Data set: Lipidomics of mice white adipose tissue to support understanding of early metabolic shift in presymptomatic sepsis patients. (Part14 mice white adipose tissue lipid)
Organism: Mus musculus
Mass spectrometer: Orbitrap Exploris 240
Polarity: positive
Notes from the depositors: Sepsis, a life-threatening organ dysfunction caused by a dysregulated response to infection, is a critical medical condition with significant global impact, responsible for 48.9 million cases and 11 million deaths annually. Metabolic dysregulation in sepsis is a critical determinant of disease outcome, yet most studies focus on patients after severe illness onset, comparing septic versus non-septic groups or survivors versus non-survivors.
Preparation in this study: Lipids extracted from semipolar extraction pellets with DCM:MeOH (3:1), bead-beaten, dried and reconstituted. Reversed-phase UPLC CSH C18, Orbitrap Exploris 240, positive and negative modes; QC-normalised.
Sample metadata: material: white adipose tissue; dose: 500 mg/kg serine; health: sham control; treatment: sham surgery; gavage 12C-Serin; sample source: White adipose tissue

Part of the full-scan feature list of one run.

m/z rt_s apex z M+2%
705.193 30 2.7e5 - -
727.207 30 2.6e5 - -
738.213 30 2.5e5 - -
760.227 30 2.3e5 - -
749.220 30 2.3e5 2 -
771.233 30 2.1e5 - -
602.983 30 2.1e5 - -
782.240 30 1.9e5 - -
782.490 30 1.9e5 - -
793.497 30 1.9e5 - -
629.600 30 1.9e5 - -
620.594 30 1.8e5 - -
611.788 30 1.8e5 - -
737.962 30 1.7e5 - -
602.782 30 1.7e5 - -
726.956 30 1.7e5 2 -
611.989 30 1.5e5 - -
815.259 30 1.5e5 - -
716.200 31 2.8e5 - -
661.168 31 2.6e5 2 -
683.181 31 2.5e5 - -
715.950 31 2.0e5 - -
594.178 31 2.0e5 - -
749.471 31 2.0e5 - -
683.431 31 2.0e5 - -
694.438 31 1.9e5 - -
661.418 31 1.7e5 - -
639.404 31 1.6e5 - -
567.561 31 1.6e5 - -
221.170 33 1.6e6 2 -
441.332 33 8.8e5 1 -
529.386 33 2.4e5 - -
521.335 33 1.8e6 - -
362.759 33 1.2e6 2 -
256.850 33 1.1e6 - -
219.712 33 1.1e6 - -
235.185 33 4.5e5 - -
469.363 33 4.5e5 - -
315.204 33 4.2e5 - -
470.368 33 2.4e5 - -
520.333 34 1.1e6 - -
239.248 34 9.4e5 - -
346.222 34 9.4e5 - -
585.375 34 7.7e5 1 -
564.359 34 7.6e5 - -
608.384 34 5.4e5 1 -
225.233 34 4.1e5 - -
629.401 34 3.5e5 - -
696.437 34 2.4e5 - -
643.413 34 1.6e5 - -
476.307 35 1.7e6 - -
327.201 35 1.4e6 - -
499.305 44 7.2e5 - -
219.095 44 1.9e6 - -
477.380 44 1.7e6 - -
325.027 45 1.6e6 - -
473.265 45 1.6e6 - -
279.123 45 1.0e6 - -
514.297 46 1.7e6 - -
277.107 46 1.4e6 - -
680.294 46 1.2e6 - -
498.804 47 8.6e5 - -
295.101 48 3.5e5 - -
272.258 49 1.0e6 - -
429.227 49 4.0e5 - -
540.028 49 3.2e5 - -
282.905 49 2.9e5 - -
355.070 49 7.6e5 - -
317.130 49 4.1e5 - -
225.132 49 1.8e5 - -
288.289 50 7.3e5 - -
295.227 50 4.9e5 - -
277.216 50 3.7e5 - -
202.180 50 2.1e5 - -
270.243 51 2.1e5 - -
407.136 51 1.6e5 - -
472.307 51 4.7e5 - -
253.180 51 2.5e5 - -
399.217 51 2.2e5 - -
755.468 51 2.0e5 - -
209.096 51 1.6e5 - -
307.032 52 4.1e5 - -
533.285 52 3.8e5 - -
335.133 52 3.6e5 - -
344.280 52 3.3e5 - -
263.128 52 3.2e5 - -
372.311 52 3.1e5 - -
792.568 52 2.2e5 1 -
892.542 52 2.0e5 1 -
866.555 52 1.9e5 - -
238.074 52 1.7e5 - -
836.593 52 1.7e5 - -
477.223 52 1.6e5 - -
567.364 53 9.6e5 1 -
422.224 53 8.8e5 1 -
304.300 53 7.5e5 - -
414.227 53 6.7e5 - -
748.542 53 4.4e5 - -
339.153 53 4.0e5 1 -
337.075 53 3.7e5 1 -
848.516 53 3.0e5 1 -
578.039 53 2.9e5 3 -
418.116 53 2.3e5 - -
460.197 53 2.1e5 - -
442.259 53 2.0e5 - -
349.135 53 1.8e5 - -
417.122 53 1.6e5 - -
297.082 53 1.4e6 - -
225.043 53 6.8e5 - -
640.393 53 6.2e5 2 -
224.062 53 5.6e5 - -
225.060 53 4.1e5 - -
214.918 53 3.5e5 - -
530.348 53 3.1e5 1 -
298.082 53 2.9e5 - -
331.217 53 2.8e5 - -
670.270 53 2.7e5 - -
804.490 53 2.4e5 1 -
353.049 53 2.2e5 - -
299.079 53 1.9e5 - -
227.022 53 1.8e5 - -
399.046 53 1.7e5 - -
248.059 53 1.6e5 - -
430.316 53 1.5e5 - -
210.087 54 2.0e6 - -
506.267 54 1.4e6 1 42
433.178 54 1.1e6 1 36
704.515 54 5.0e5 - -
478.236 54 3.3e5 1 -
450.204 54 2.8e5 - -
402.285 54 2.7e5 - -
430.259 54 2.6e5 - -
251.128 54 2.5e5 - -
374.254 54 2.3e5 - -
315.093 54 1.6e5 - -
660.489 55 6.5e5 1 -
255.159 55 4.8e5 - -
297.206 55 3.1e5 - -
314.233 55 1.8e5 - -
616.463 55 9.3e5 1 8
381.254 55 2.4e5 - -
263.121 55 1.9e5 - -
219.174 55 1.6e5 - -
672.410 55 1.6e5 - -
313.083 55 1.6e5 - -
572.437 56 1.1e6 1 -
416.119 56 5.7e5 - -
478.322 56 1.7e5 1 -
350.173 57 3.4e5 - -
528.411 57 1.0e6 1 -
512.416 57 3.7e5 1 -
850.609 57 1.9e5 1 -
484.384 58 1.1e6 1 -
456.334 58 1.6e5 2 -
376.270 59 5.2e5 1 -
302.305 59 4.6e5 1 -
280.263 59 3.7e5 1 -
432.332 59 2.3e5 1 -
402.322 59 1.5e5 - -
440.358 59 9.1e5 1 -
360.274 59 7.9e5 1 -
762.557 59 5.3e5 1 12
404.301 59 4.7e5 1 -
806.584 59 2.7e5 1 -
365.230 59 2.2e5 - -
269.247 59 1.8e5 - -
309.242 60 9.0e5 1 -
718.531 60 6.6e5 1 12
300.290 60 6.4e5 1 -
503.114 60 2.9e5 1 -
296.258 60 1.6e5 - -
416.337 60 1.6e5 1 -
349.235 61 6.6e5 1 29
442.295 61 5.5e5 1 -
291.232 61 4.2e5 1 -
369.206 61 2.7e5 - -
365.209 61 2.4e5 1 -
386.327 61 2.2e5 1 -
674.505 61 8.5e5 1 9
372.311 61 8.5e5 1 -
850.542 61 6.2e5 1 19
388.306 61 5.7e5 1 -
325.237 61 5.3e5 1 -
285.161 61 3.8e5 - -
305.168 61 3.2e5 - -
229.099 61 3.2e5 - -
425.775 61 3.0e5 2 -
633.351 61 2.8e5 1 31
344.280 61 2.7e5 1 -
400.342 61 2.4e5 - -
782.484 61 2.2e5 - -
227.164 61 1.6e5 - -
702.214 61 1.6e5 - -
630.479 62 1.1e6 1 9
293.211 62 7.2e5 1 -
347.219 62 6.8e5 1 -
370.295 62 4.7e5 - -
398.326 62 3.5e5 1 -
363.193 62 2.2e5 - -
311.258 62 1.7e5 - -
